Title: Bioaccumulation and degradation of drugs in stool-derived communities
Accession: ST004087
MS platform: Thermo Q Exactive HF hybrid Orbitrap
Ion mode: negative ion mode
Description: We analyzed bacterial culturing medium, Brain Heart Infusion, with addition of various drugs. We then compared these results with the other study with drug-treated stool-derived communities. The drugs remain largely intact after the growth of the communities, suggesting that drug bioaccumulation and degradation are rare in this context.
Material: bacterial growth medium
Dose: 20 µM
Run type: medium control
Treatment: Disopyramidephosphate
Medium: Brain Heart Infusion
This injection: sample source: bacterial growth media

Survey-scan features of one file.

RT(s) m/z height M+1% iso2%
135 451.179 1.3e5 - -
135 330.113 1.5e6 - -
135 297.105 1.5e6 - -
135 200.067 1.0e6 - -
135 162.802 9.6e5 - -
135 328.094 7.7e5 - -
135 362.186 7.2e5 - -
135 221.024 7.1e5 - -
135 217.030 6.9e5 - -
135 159.845 5.3e5 - -
135 299.102 5.0e5 - -
135 488.262 4.9e5 - -
135 170.056 4.7e5 - -
135 247.049 4.7e5 - -
135 370.154 4.5e5 - -
135 334.177 4.2e5 - -
135 423.181 3.9e5 - -
135 152.002 3.6e5 - -
135 373.177 3.5e5 - -
135 290.104 3.0e5 - -
135 330.167 2.8e5 - -
135 239.044 2.8e5 - -
135 159.029 2.7e5 - -
135 449.181 2.4e5 - -
135 415.202 2.3e5 - -
135 212.056 2.2e5 - -
135 134.864 2.2e5 - -
135 228.037 2.2e5 - -
135 226.048 1.8e5 - -
135 433.222 1.6e5 - -
135 364.183 1.6e5 - -
135 328.151 1.6e5 - -
135 163.424 1.5e5 - -
135 161.416 1.4e5 - -
136 259.816 1.4e6 - -
136 286.141 1.4e6 - -
136 182.031 1.3e6 - -
136 369.178 1.2e6 - -
136 245.114 1.1e6 - -
136 252.057 1.1e6 - -
136 205.839 1.0e6 - -
136 405.155 1.0e6 - -
136 207.836 9.8e5 - -
136 366.180 6.2e5 - -
136 300.157 5.9e5 - -
136 527.192 5.6e5 - -
136 215.067 5.3e5 - -
136 231.098 4.8e5 - -
136 231.932 3.9e5 - -
136 442.231 3.7e5 - -
136 462.246 3.4e5 - -
136 164.002 3.3e5 - -
136 132.867 3.3e5 - -
136 167.001 3.0e5 - -
136 360.178 2.8e5 - -
136 245.078 2.7e5 - -
136 183.082 2.4e5 - -
136 495.206 2.4e5 - -
136 112.040 2.3e5 - -
136 386.157 2.2e5 - -
136 257.114 2.2e5 - -
136 322.117 2.1e5 - -
136 115.039 2.1e5 - -
136 256.822 2.0e5 - -
136 368.142 1.5e5 - -
136 88.003 1.4e5 - -
136 68.995 7.2e5 - -
136 457.163 6.4e5 - -
136 466.231 3.5e5 - -
136 239.059 3.2e5 - -
137 120.927 8.2e5 - -
137 253.094 4.4e5 - -
137 95.807 2.6e5 - -
137 196.072 2.5e5 - -
137 293.141 2.1e5 - -
137 95.809 2.0e5 - -
137 467.192 1.5e6 19 -
137 238.004 1.3e6 - -
137 445.129 1.2e6 - -
137 184.072 7.6e5 - -
137 240.001 5.4e5 - -
137 407.173 4.4e5 - -
137 116.050 3.5e5 - -
137 316.021 3.5e5 - -
137 321.965 3.4e5 - -
137 249.088 2.8e5 - -
137 236.104 2.5e5 - -
138 406.118 1.3e6 - -
138 490.079 7.2e5 - -
138 241.038 6.6e5 - -
138 454.967 6.3e5 - -
138 451.068 4.9e5 - -
138 165.068 4.3e5 - -
138 551.320 4.2e5 26 -
138 208.113 3.9e5 - -
138 210.077 3.9e5 - -
138 405.927 3.2e5 - -
138 310.002 3.0e5 - -
138 529.090 2.8e5 - -
138 551.154 2.4e5 - -
